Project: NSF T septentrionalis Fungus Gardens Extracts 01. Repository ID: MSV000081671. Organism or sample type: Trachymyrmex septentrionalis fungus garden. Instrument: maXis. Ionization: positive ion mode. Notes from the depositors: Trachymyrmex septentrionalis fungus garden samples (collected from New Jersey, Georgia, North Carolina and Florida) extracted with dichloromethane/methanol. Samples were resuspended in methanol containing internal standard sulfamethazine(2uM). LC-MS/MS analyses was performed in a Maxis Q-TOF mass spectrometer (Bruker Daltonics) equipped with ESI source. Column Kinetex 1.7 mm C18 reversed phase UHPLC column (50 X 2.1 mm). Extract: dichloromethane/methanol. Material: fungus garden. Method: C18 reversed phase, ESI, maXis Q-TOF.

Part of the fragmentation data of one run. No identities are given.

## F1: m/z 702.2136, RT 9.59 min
Ion m/z	norm. int.
223.0622	311
225.0441	240
285.0110	218
299.0626	522
341.0185	236
355.0707	999
356.0724	318
359.0271	638
360.0271	285
429.0853	206

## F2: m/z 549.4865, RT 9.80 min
Ion m/z	norm. int.
169.0030	344
233.2249	365
234.0792	406
367.4405	493
433.9418	332
510.4871	361
546.5054	518
547.3847	381
547.4904	477
549.4848	999

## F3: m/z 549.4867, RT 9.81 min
Ion m/z	norm. int.
177.1661	183
227.1791	204
271.1596	248
271.2353	199
281.1565	204
310.3060	214
340.9240	178
547.3725	204
547.4229	313
549.4878	999

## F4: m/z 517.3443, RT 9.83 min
Ion m/z	norm. int.
251.0450	206
252.0572	38
307.1089	641
308.1097	179
363.1700	999
364.1750	156
419.2292	48
515.3716	92

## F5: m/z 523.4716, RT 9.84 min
Ion m/z	norm. int.
184.0742	868
218.1740	714
285.2076	751
403.3592	744
463.3501	970
483.3881	671
491.3559	817
521.3899	933
521.5100	999
523.4723	941

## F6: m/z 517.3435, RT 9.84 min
Ion m/z	norm. int.
181.0501	83
239.0993	66
251.0442	254
307.1096	708
308.1077	65
363.1711	999
364.1711	82
407.2405	105
419.2293	79
515.3658	143

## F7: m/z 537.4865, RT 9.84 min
Ion m/z	norm. int.
253.0418	194
309.1036	333
363.1728	183
475.3526	718
476.3564	289
497.2809	385
498.2822	109
499.2953	128
535.3739	999
537.4792	102

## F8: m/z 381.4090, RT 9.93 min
Ion m/z	norm. int.
213.0929	95
253.0462	85
256.2651	62
298.3100	999
298.6902	32
299.3160	82
322.3037	73
323.2206	73
363.2610	72

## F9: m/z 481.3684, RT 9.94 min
Ion m/z	norm. int.
189.1671	214
217.0536	269
217.1588	197
239.1784	151
241.1981	126
323.2740	189
405.3542	256
421.3448	186
479.3604	163
481.3687	999

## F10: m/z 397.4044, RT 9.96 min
Ion m/z	norm. int.
324.2641	35
394.3470	246
395.3504	999

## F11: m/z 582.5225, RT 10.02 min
Ion m/z	norm. int.
181.1255	143
233.1882	116
284.2855	120
307.1601	119
347.2927	999
348.2992	350
415.3585	111
419.4123	113
475.1797	107
483.4209	176

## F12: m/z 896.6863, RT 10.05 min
Ion m/z	norm. int.
406.1836	52
429.3730	999
430.3751	386
431.3780	57
896.6896	151

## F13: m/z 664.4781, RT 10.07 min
Ion m/z	norm. int.
219.1724	296
278.1412	152
380.2065	134
390.2632	99
440.2304	160
492.3340	154
552.3519	582
553.3593	166
662.5019	227
664.4803	999

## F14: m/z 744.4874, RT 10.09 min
Ion m/z	norm. int.
195.0025	999
359.0368	41
427.2197	44
549.4901	265
550.4882	246
551.4926	84
571.4673	101
572.4767	41
573.4802	48
634.4406	41

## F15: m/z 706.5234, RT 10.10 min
Ion m/z	norm. int.
300.2607	65
352.1411	72
482.2747	212
537.4861	367
538.4950	91
541.3669	105
594.4017	464
595.4025	212
596.3979	60
706.5248	999

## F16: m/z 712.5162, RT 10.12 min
Ion m/z	norm. int.
294.1339	134
299.2588	165
301.2627	72
424.2690	232
523.4691	999
524.4745	478
525.4738	140
537.4857	400
538.4859	211
573.4893	121

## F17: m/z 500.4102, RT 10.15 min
Ion m/z	norm. int.
189.1650	186
191.1803	290
217.1569	160
219.1722	96
285.2223	149
295.2421	220
405.3533	999
406.3612	104
423.3614	273
465.3683	105

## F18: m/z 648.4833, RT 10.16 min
Ion m/z	norm. int.
286.1439	777
304.1519	346
322.1594	199
332.1502	206
350.1578	187
378.2287	999
379.2315	320
406.2238	408
434.2879	209
648.4871	160

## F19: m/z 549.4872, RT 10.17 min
Ion m/z	norm. int.
205.1919	152
233.2258	317
234.2379	137
250.2562	162
262.2548	999
500.4368	135
515.4266	130
547.4029	138
547.4943	150
549.4821	812

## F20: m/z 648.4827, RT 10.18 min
Ion m/z	norm. int.
190.1218	407
286.1451	999
304.1545	347
322.1659	413
350.1574	315
378.2276	607
406.2191	428
462.2868	275
490.3475	272
648.4858	268

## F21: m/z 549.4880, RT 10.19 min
Ion m/z	norm. int.
191.1931	102
225.0930	103
262.2227	110
262.2532	563
281.2407	117
282.2877	115
328.9967	176
502.1975	108
547.3868	147
549.4894	999

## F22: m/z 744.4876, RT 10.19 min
Ion m/z	norm. int.
195.0034	999
263.2354	36
549.4863	350
550.4926	92
551.4925	69
571.4692	63
572.4680	46
599.5002	129
600.5055	211
601.5163	52

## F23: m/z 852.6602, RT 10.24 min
Ion m/z	norm. int.
201.0517	56
284.2599	30
309.2765	89
310.2822	69
334.1698	29
444.2338	25
808.0010	758
808.9965	123
809.9929	44
852.6597	999

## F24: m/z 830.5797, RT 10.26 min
Ion m/z	norm. int.
283.2631	97
306.1782	39
334.1650	125
335.1698	64
337.1816	35
768.5682	37
770.5551	77
771.5636	50
828.5645	118
830.5740	999

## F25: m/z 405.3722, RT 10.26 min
Ion m/z	norm. int.
209.1530	198
219.1774	181
225.0450	142
238.1832	143
249.1838	156
259.2454	169
279.2390	132
309.2781	136
392.1114	129
405.3687	999

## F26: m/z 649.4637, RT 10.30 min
Ion m/z	norm. int.
213.0758	126
214.0825	44
406.2183	41
425.2154	42
535.3486	44
537.3386	256
538.3519	53
589.4456	54
647.4519	264
649.4634	999

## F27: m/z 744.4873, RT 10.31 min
Ion m/z	norm. int.
195.0028	999
309.1543	57
549.4875	455
550.4885	160
571.4677	122
572.4754	56
599.5040	256
600.5095	190
601.5016	93
742.5142	81

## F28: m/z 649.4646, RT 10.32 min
Ion m/z	norm. int.
213.0771	120
405.3514	80
423.1925	51
477.3235	54
535.3246	89
537.3363	189
538.3431	102
589.4457	57
647.4526	296
649.4645	999

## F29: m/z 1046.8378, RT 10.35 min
Ion m/z	norm. int.
217.1599	119
277.1814	332
405.3522	231
423.3615	999
424.3638	280
465.3721	621
466.3794	248
483.3836	257
500.4103	114
537.3929	227

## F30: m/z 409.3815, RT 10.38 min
Ion m/z	norm. int.
189.1579	483
191.1805	999
198.9342	376
217.1940	847
257.2244	570
259.2479	551
284.2912	441
285.2521	483
368.3851	931
369.3897	520

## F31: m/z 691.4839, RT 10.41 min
Ion m/z	norm. int.
327.0736	298
439.2021	274
454.2252	195
523.4786	316
551.3253	282
565.3434	999
566.3534	228
579.3599	235
580.3751	217
691.4849	976

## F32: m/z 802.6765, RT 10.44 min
Ion m/z	norm. int.
283.2629	898
284.2656	200
309.2776	999
310.2843	162

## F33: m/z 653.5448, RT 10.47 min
Ion m/z	norm. int.
190.1245	78
192.1382	149
218.1161	101
220.0956	156
262.1063	467
264.1224	999
265.1263	160
280.1201	139
282.1331	128
544.3558	203

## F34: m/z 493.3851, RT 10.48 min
Ion m/z	norm. int.
223.1326	42
230.1610	33
254.1158	32
269.1342	244
270.0454	45
357.2343	35
381.2585	999
382.2643	243
441.7951	53
493.3867	684

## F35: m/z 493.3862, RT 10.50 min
Ion m/z	norm. int.
185.1275	115
195.1075	78
236.1093	110
269.1354	330
381.2654	999
382.2588	108
421.3498	101
459.8086	90
472.3105	86
493.3849	688

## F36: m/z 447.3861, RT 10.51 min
Ion m/z	norm. int.
201.1655	227
241.1926	231
281.2219	190
303.3061	196
342.0363	209
381.3505	210
393.3491	999
394.3509	460
411.3593	483
445.2425	259

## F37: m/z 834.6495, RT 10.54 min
Ion m/z	norm. int.
232.1179	22
305.1526	22
310.2870	42
311.2857	27
549.4859	35
589.4756	27
711.4591	33
761.6029	69
807.9801	23
834.6519	999

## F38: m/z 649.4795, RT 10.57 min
Ion m/z	norm. int.
190.1217	54
204.1117	61
218.1155	46
262.1059	159
263.1182	50
310.3124	36
350.3394	38
468.3567	113
647.4678	112
649.4839	999

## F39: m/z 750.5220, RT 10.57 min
Ion m/z	norm. int.
327.0769	203
406.2928	106
565.3469	488
566.3475	164
579.3677	186
580.3536	101
689.5095	136
691.4841	999
692.4794	559
748.5295	341

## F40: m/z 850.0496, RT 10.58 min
Ion m/z	norm. int.
299.0606	131
355.0746	86
549.4849	89
551.5001	57
706.5034	71
807.9998	999
808.9993	245
810.0162	67
847.5454	95
847.6370	63

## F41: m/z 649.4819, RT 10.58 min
Ion m/z	norm. int.
192.1346	57
202.0626	52
234.1172	88
262.1120	131
468.3550	270
469.3692	100
646.4894	53
647.3940	54
647.4607	142
649.4793	999

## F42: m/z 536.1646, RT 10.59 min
Ion m/z	norm. int.
239.0955	178
281.0511	349
282.2832	151
283.0314	172
299.0647	999
300.0609	273
301.0589	141
344.9792	316
345.9765	146
415.0366	227

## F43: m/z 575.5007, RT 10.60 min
Ion m/z	norm. int.
190.1258	169
197.1959	179
207.1767	245
235.1723	216
305.1740	186
365.3409	186
517.4274	320
568.1984	183
573.4460	200
575.5009	999

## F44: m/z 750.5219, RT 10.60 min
Ion m/z	norm. int.
320.1442	59
439.2050	134
453.2196	80
565.3490	399
566.3515	115
579.3582	196
691.4835	999
692.4881	339
693.4946	62
748.5346	103

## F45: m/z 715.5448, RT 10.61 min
Ion m/z	norm. int.
187.0762	221
195.0049	207
225.0899	274
227.1077	229
239.1117	125
251.1074	217
523.4740	709
524.4744	401
573.4851	160
713.4639	999

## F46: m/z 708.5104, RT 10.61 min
Ion m/z	norm. int.
453.2176	275
523.4721	215
537.4872	324
538.4897	214
565.3419	555
566.3507	187
579.3624	257
691.4818	999
692.4896	605
706.5265	407

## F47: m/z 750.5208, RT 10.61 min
Ion m/z	norm. int.
327.0813	57
439.1997	83
453.2187	219
565.3456	390
566.3502	235
579.3575	288
580.3568	65
691.4850	999
692.4905	390
693.4969	190

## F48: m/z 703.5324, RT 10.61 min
Ion m/z	norm. int.
177.0885	445
178.0910	169
193.1211	318
265.1782	999
337.2369	645
425.3220	250
426.3257	206
561.4868	285
577.3393	195
594.3945	192

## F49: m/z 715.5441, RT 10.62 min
Ion m/z	norm. int.
195.0039	213
199.1481	114
225.0889	329
226.0869	147
227.1068	173
251.1075	315
523.4709	775
524.4725	204
573.4895	126
713.4652	999

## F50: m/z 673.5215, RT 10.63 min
Ion m/z	norm. int.
177.0897	978
193.1203	357
194.1191	120
265.1794	377
266.1828	121
337.2346	999
338.2378	211
353.2697	61
425.3233	172
497.3894	249

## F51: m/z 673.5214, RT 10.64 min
Ion m/z	norm. int.
177.0883	906
193.1190	358
265.1762	619
266.1778	110
337.2342	999
338.2363	112
425.3203	250
497.3811	185
498.3783	84
673.5311	87

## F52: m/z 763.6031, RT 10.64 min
Ion m/z	norm. int.
198.9732	58
245.2330	23
284.2627	30
309.2789	39
577.3503	30
600.5201	24
691.4874	29
703.5005	29
761.5413	44
763.6044	999

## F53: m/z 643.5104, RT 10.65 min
Ion m/z	norm. int.
177.0868	999
191.1029	101
193.1211	431
265.1792	112
337.2336	823
338.2430	195
353.2632	136
365.1985	113
497.3810	559
498.3918	130

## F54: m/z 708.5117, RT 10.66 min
Ion m/z	norm. int.
439.2046	147
453.2185	188
537.4870	239
565.3417	529
566.3455	180
579.3600	188
691.4844	999
692.4875	364
693.4917	195
706.5215	440

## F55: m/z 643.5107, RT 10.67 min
Ion m/z	norm. int.
177.0890	999
178.0910	82
193.1203	666
194.1233	81
265.1733	85
337.2327	692
338.2365	194
353.2699	117
497.3830	317
498.3793	89

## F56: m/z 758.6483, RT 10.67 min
Ion m/z	norm. int.
221.0830	69
231.1743	66
283.2622	999
284.2691	282
309.1274	56
309.2787	759
310.2845	94
410.2526	56
417.1362	57
714.4665	63

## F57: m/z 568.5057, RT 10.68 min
Ion m/z	norm. int.
242.1755	271
283.2826	189
311.3113	216
333.2822	999
334.2840	627
354.2938	289
372.3167	189
404.2412	297
484.4183	171
504.9605	159

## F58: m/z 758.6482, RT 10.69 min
Ion m/z	norm. int.
283.2619	999
284.2672	169
295.0860	88
309.2766	997
310.2816	227
311.2830	65
399.1136	61
407.3008	70
692.4001	69
756.6102	60

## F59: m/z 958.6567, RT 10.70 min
Ion m/z	norm. int.
340.1044	46
351.1485	65
406.1776	96
407.1867	61
481.2764	46
896.6210	52
898.6318	150
899.6226	61
956.6351	95
958.6573	999

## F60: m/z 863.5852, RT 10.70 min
Ion m/z	norm. int.
294.1022	71
311.1143	145
802.5408	44
803.5579	139
804.5636	63
807.5143	43
860.6482	48
861.5738	196
861.6595	44
863.5834	999

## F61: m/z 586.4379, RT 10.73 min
Ion m/z	norm. int.
282.1585	32
418.2480	303
419.2530	58
474.3120	999
475.3146	365
476.3229	56
530.3733	238
531.3802	129

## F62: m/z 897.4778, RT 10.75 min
Ion m/z	norm. int.
415.1700	172
563.2294	999
564.2346	605
565.2211	129
619.2884	860
620.2925	512
621.2954	187
675.3532	893
676.3539	385
731.4089	238

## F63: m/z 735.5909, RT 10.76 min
Ion m/z	norm. int.
279.1325	218
391.2570	999
392.2612	464
409.2794	173
521.4012	523
549.4871	239
550.4911	130
651.5385	262
652.5192	163
735.5853	343

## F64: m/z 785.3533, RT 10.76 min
Ion m/z	norm. int.
265.2437	154
275.2369	105
309.2789	999
310.2835	757
367.2296	157
551.4905	143
563.2214	425
563.2726	124
619.2820	343
768.3416	117

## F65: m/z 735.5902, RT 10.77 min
Ion m/z	norm. int.
297.1448	177
391.2591	999
409.2719	333
521.3914	253
522.3960	180
539.3973	262
549.4862	890
550.4810	200
651.5336	243
735.5981	318

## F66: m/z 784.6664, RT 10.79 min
Ion m/z	norm. int.
309.2790	999
310.2815	178
563.2266	43

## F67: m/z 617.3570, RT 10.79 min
Ion m/z	norm. int.
219.1726	999
259.1638	875
291.1245	751
333.2183	805
336.1225	651
336.1503	790
355.1242	767
362.3351	627
579.5238	697
615.6563	690

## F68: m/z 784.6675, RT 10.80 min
Ion m/z	norm. int.
309.2789	999
310.2838	202

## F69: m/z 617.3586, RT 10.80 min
Ion m/z	norm. int.
187.1090	380
327.2082	374
336.1257	518
368.0984	401
372.1020	465
602.4572	460
614.5565	406
615.5123	449
615.5590	428
615.5953	999

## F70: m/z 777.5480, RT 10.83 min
Ion m/z	norm. int.
184.0742	247
267.0859	264
269.0893	123
285.0965	115
549.4827	100
663.4038	117
693.9896	231
717.5250	123
775.5270	448
777.5507	999

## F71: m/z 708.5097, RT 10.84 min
Ion m/z	norm. int.
327.0786	145
453.2203	240
537.4841	94
565.3422	472
566.3514	132
579.3626	360
580.3613	208
691.4837	999
692.4867	457
693.4893	125

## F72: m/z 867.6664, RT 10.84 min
Ion m/z	norm. int.
290.1782	111
316.1547	146
318.1743	70
360.1459	151
362.1606	999
363.1620	100
380.1697	655
381.1718	160
436.2286	195
865.6714	205

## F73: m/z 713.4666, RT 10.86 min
Ion m/z	norm. int.
283.2617	41
309.2817	63
523.4662	106
524.4797	35
566.3444	29
567.3418	38
573.4886	26
692.4865	37
693.4866	72
713.4657	999

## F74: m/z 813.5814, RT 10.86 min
Ion m/z	norm. int.
280.2653	461
298.2783	241
309.2735	318
356.3489	245
618.5819	356
636.5891	999
691.4808	399
692.4806	314
705.4928	246
811.5842	245

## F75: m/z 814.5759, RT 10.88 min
Ion m/z	norm. int.
184.0701	246
217.0522	146
262.2521	188
280.2546	163
311.0762	148
636.5924	999
637.5988	468
654.6071	358
691.4968	184
692.4744	246

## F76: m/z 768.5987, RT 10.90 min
Ion m/z	norm. int.
350.1978	767
424.2672	867
480.3367	999
481.3429	214
555.4075	251
580.3568	337
705.4935	362
706.5052	388
765.4626	490
766.4686	271

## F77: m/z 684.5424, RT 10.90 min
Ion m/z	norm. int.
193.0560	103
195.0629	101
221.0473	447
234.1861	102
239.0567	999
240.0636	95
257.0685	157
381.1372	131
615.5012	134
619.5149	116

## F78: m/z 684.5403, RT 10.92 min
Ion m/z	norm. int.
195.0649	77
221.0426	283
223.0617	110
239.0554	999
240.0568	134
257.0660	113
295.1177	136
615.4917	122
616.4991	168
619.5279	207

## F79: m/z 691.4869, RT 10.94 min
Ion m/z	norm. int.
327.0741	260
439.2036	104
453.2177	320
527.3491	215
565.3451	357
577.3771	205
578.3711	113
579.3628	283
580.3533	114
689.4945	999

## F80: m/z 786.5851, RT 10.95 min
Ion m/z	norm. int.
279.0882	72
309.2807	262
310.2794	51
311.2830	51
337.1451	45
369.2261	37
674.4545	66
675.4569	48
784.5634	171
786.5861	999

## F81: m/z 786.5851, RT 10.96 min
Ion m/z	norm. int.
235.0988	58
246.1483	43
279.0811	40
309.2787	426
310.2834	84
336.1426	45
337.1513	51
674.4564	86
784.5688	134
786.5859	999

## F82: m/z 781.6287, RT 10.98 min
Ion m/z	norm. int.
184.0742	333
244.1324	439
246.1493	434
290.1360	621
292.1512	166
309.2788	254
316.1181	207
318.1331	332
336.1438	999
392.2043	221

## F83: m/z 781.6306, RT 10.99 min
Ion m/z	norm. int.
244.1347	134
246.1473	305
290.1362	384
291.1426	126
308.1494	145
309.2754	147
318.1333	178
334.1268	124
336.1446	999
337.1455	155

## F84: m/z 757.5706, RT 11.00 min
Ion m/z	norm. int.
198.9700	48
432.2316	37
515.3838	30
645.4448	116
646.4543	51
647.4434	40
713.4680	51
754.4539	40
755.5556	34
757.5718	999

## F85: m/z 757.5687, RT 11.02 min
Ion m/z	norm. int.
181.1030	28
195.0036	44
198.9749	26
279.0327	29
645.4389	68
646.4472	35
713.4847	49
754.4581	25
755.5319	34
757.5711	999

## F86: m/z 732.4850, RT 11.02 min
Ion m/z	norm. int.
195.0024	999
391.2592	488
409.2746	228
521.3948	173
537.4898	279
559.4692	222
617.5051	86
651.5347	138
728.4886	236
729.4935	311

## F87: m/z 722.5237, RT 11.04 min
Ion m/z	norm. int.
327.0765	59
453.2217	196
537.4871	121
549.4871	429
550.4906	199
579.3571	730
580.3638	184
705.4994	999
706.5018	424
707.5146	139

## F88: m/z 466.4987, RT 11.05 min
Ion m/z	norm. int.
210.9999	101
226.0449	87
243.2066	113
267.2121	127
280.1564	89
305.1206	129
408.2377	120
464.3857	106
464.4935	112
466.5001	999

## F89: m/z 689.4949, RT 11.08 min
Ion m/z	norm. int.
213.0748	55
327.0772	113
429.3627	59
465.2398	67
565.3451	188
577.3711	230
578.3827	52
618.5098	46
687.6530	47
689.4958	999

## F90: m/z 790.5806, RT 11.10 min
Ion m/z	norm. int.
281.0900	73
351.2126	86
453.2203	81
579.3648	68
634.4362	67
679.4415	68
705.5187	138
786.5504	96
787.5861	116
790.5775	999

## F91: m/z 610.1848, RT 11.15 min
Ion m/z	norm. int.
239.0950	326
267.0012	189
281.0520	189
285.0096	514
299.0623	514
355.0706	999
356.0721	382
357.0683	184
400.9858	174
418.9934	223

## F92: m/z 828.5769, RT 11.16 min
Ion m/z	norm. int.
280.2618	138
453.2274	186
579.3563	459
622.2758	152
650.6078	237
669.6285	127
703.4924	130
705.4969	999
707.5111	160
793.4787	121

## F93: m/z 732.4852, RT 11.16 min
Ion m/z	norm. int.
195.0036	863
493.2620	79
537.4958	333
538.4942	115
547.4733	70
559.4584	75
559.4761	74
728.4860	844
729.4929	999
730.4929	393

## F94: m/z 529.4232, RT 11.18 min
Ion m/z	norm. int.
213.1701	113
299.1897	130
318.2428	141
348.2988	79
373.3325	108
416.4276	93
497.3967	661
498.4019	129
527.5508	79
529.4230	999

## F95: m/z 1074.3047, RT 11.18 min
Ion m/z	norm. int.
299.0587	538
355.0679	999
357.0678	512
371.1031	431
373.0887	289
429.0873	383
430.0870	316
431.0780	280
503.1035	317
1072.7499	270

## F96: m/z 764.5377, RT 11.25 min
Ion m/z	norm. int.
198.9744	136
327.0790	70
453.2184	196
579.3604	598
580.3602	180
705.5019	999
706.5036	374
707.5062	133
727.4882	82
764.5324	60

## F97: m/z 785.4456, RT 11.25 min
Ion m/z	norm. int.
184.0753	121
203.1234	79
323.2099	84
350.1903	202
378.3084	76
480.3363	170
705.5145	178
727.4798	999
728.4885	667
729.4823	106

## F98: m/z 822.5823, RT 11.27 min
Ion m/z	norm. int.
337.2657	206
453.2159	267
549.4908	282
579.3617	206
705.4993	448
706.4971	566
707.5130	294
765.4657	999
766.4717	334
820.6497	212

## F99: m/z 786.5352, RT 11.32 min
Ion m/z	norm. int.
495.2650	515
551.3286	793
552.3355	302
607.3876	999
608.3983	635
609.3928	222
663.4587	293
705.4890	164
727.4876	176
783.8699	188

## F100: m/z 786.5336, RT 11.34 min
Ion m/z	norm. int.
495.2659	519
496.2697	95
551.3304	855
552.3303	486
607.3929	999
608.3946	410
609.4144	108
663.4536	329
664.4535	86
728.4940	65

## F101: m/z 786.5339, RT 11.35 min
Ion m/z	norm. int.
495.2661	561
496.2665	228
551.3267	813
552.3283	287
607.3943	999
608.3920	426
609.3981	104
663.4501	420
664.4530	129
727.4840	94

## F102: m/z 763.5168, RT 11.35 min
Ion m/z	norm. int.
453.2195	156
551.3239	118
579.3579	821
580.3671	278
663.4611	118
664.3227	172
665.3268	134
705.4966	999
706.4969	554
707.5067	118

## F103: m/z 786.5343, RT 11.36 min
Ion m/z	norm. int.
495.2670	414
496.2676	119
551.3265	999
552.3336	279
607.3934	634
608.4139	131
663.4507	280
664.4599	168
727.4843	89
728.4912	81

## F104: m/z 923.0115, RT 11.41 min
Ion m/z	norm. int.
214.1183	65
217.1035	999
217.1333	73
218.1082	125
261.1394	70
647.2419	64
920.5942	88
920.6527	90
921.5003	104
923.0170	915

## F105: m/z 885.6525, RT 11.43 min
Ion m/z	norm. int.
182.1893	121
199.9765	95
469.2881	99
593.2722	145
594.3969	95
610.2544	102
683.0208	112
728.4817	140
752.6044	92
885.6547	999

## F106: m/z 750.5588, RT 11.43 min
Ion m/z	norm. int.
194.9994	119
197.0904	83
351.3403	77
453.2151	128
454.2180	77
579.3590	356
705.5001	999
706.5026	559
707.4988	121
748.5585	82

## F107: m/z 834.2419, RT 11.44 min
Ion m/z	norm. int.
299.0612	894
341.0160	297
355.0696	999
357.0684	241
360.0251	245
415.0322	240
417.0392	241
579.3586	264
705.5010	499
707.5123	300

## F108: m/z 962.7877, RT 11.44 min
Ion m/z	norm. int.
261.1162	104
309.2802	999
310.2834	278
311.2971	713
399.3367	108
408.1671	120
905.7691	140
958.6467	97
959.6805	204
960.6906	250

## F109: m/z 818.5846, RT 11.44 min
Ion m/z	norm. int.
515.2859	101
551.3293	126
579.3604	272
580.3570	101
705.4969	999
706.5096	451
707.5189	124
711.1861	106
721.4908	92
815.0693	375

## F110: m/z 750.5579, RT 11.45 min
Ion m/z	norm. int.
197.0111	86
277.2102	87
453.2229	210
511.2268	80
579.3621	351
580.3617	246
705.4975	999
706.5023	475
748.5477	122
748.6057	93

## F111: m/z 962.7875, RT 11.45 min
Ion m/z	norm. int.
258.1367	74
309.2795	976
310.2802	164
311.2945	999
312.2953	226
408.2581	66
534.3366	74
545.3020	69
959.6842	110
962.7755	66

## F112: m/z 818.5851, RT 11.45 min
Ion m/z	norm. int.
453.2228	142
549.4846	171
579.3506	371
580.3701	190
581.3679	143
705.4991	999
706.5196	466
707.5006	159
814.5648	119
818.5776	124

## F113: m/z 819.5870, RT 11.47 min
Ion m/z	norm. int.
229.1601	82
254.9596	116
402.2616	84
435.2034	81
579.3649	209
705.4976	999
706.4985	210
765.4891	88
817.5759	140
817.6173	94

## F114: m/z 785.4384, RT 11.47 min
Ion m/z	norm. int.
430.2864	98
453.2207	84
580.3630	86
601.3489	93
705.5103	150
706.4866	204
707.5167	212
727.4882	999
728.4882	579
728.9745	81

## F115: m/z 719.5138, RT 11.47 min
Ion m/z	norm. int.
195.0050	55
327.0773	43
453.2220	180
579.3604	599
580.3661	128
705.5005	999
706.5024	264

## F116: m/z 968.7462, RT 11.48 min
Ion m/z	norm. int.
261.1141	76
261.1378	89
309.2788	124
310.2827	116
362.1651	82
408.1661	123
889.6943	125
912.7001	81
965.8071	86
968.7437	999

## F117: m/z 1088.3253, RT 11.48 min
Ion m/z	norm. int.
237.0804	884
299.0639	486
355.0658	999
356.0729	438
357.0626	207
359.0289	245
371.0956	248
372.1005	244
429.0952	703
445.1169	427

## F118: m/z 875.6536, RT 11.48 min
Ion m/z	norm. int.
532.3189	80
552.8286	93
605.3793	82
689.5258	82
705.4868	136
834.4369	80
872.6094	109
873.5894	132
873.6452	145
875.6564	999
